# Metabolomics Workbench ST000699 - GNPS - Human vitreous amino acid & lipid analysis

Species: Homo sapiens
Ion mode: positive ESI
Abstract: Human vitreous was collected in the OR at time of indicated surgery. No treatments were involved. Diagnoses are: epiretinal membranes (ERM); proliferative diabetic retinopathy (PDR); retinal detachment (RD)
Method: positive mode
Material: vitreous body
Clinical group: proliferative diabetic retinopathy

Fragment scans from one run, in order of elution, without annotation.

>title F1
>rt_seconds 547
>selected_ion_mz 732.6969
mass | Relative intensity
732.699 | 999
715.594 | 17
715.526 | 17
697.678 | 6
645.608 | 5
342.259 | 6
88.113 | 170
END

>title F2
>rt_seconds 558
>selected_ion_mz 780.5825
mass | Relative intensity
780.577 | 679
763.687 | 20
763.642 | 62
762.556 | 63
745.628 | 239
720.563 | 34
698.609 | 41
680.629 | 32
641.629 | 26
640.626 | 999
638.570 | 34
493.342 | 45
482.306 | 56
360.356 | 32
237.048 | 24
223.044 | 29
221.049 | 23
END

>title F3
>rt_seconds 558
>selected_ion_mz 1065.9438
mass | Relative intensity
1065.941 | 219
675.666 | 264
658.640 | 39
640.629 | 706
408.312 | 36
391.285 | 999
360.352 | 40
279.159 | 63
261.149 | 30
167.034 | 30
149.023 | 97
END

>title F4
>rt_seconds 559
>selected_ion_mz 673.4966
mass | Relative intensity
664.651 | 215
638.615 | 999
519.998 | 25
358.340 | 190
END

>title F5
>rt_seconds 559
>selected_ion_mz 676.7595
mass | Relative intensity
659.643 | 38
641.630 | 999
640.628 | 37
361.356 | 167
360.353 | 157
END

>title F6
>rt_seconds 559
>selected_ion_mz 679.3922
mass | Relative intensity
644.645 | 281
643.639 | 999
642.641 | 70
641.634 | 674
577.347 | 57
363.358 | 46
362.357 | 75
361.384 | 23
361.354 | 249
360.352 | 153
END

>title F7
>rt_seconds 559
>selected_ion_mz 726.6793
mass | Relative intensity
726.680 | 999
414.266 | 104
336.310 | 47
69.056 | 82
69.046 | 301
60.063 | 7
END

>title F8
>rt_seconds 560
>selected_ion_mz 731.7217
mass | Relative intensity
731.727 | 999
696.501 | 43
696.428 | 279
678.597 | 85
640.617 | 41
261.111 | 13
74.109 | 42
74.097 | 252
73.078 | 14
END

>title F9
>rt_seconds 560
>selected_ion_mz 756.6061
mass | Relative intensity
756.605 | 999
714.604 | 23
714.577 | 7
697.590 | 7
696.583 | 313
416.308 | 9
415.300 | 15
398.320 | 9
397.293 | 24
373.263 | 11
366.180 | 7
366.138 | 13
365.137 | 19
355.254 | 59
337.241 | 133
END

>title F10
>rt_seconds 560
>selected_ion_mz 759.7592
mass | Relative intensity
759.753 | 999
699.589 | 26
698.599 | 72
697.589 | 65
696.583 | 36
355.252 | 23
339.251 | 27
337.243 | 99
102.128 | 947
101.116 | 21
100.113 | 29
END

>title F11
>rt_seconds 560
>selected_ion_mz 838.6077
mass | Relative intensity
838.612 | 743
821.624 | 25
791.571 | 77
778.586 | 999
773.551 | 46
773.522 | 71
761.496 | 129
680.625 | 130
579.514 | 21
565.475 | 54
498.306 | 44
437.251 | 34
419.242 | 153
END

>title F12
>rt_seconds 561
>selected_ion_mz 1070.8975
mass | Relative intensity
1070.894 | 907
680.618 | 999
663.450 | 45
413.265 | 901
END
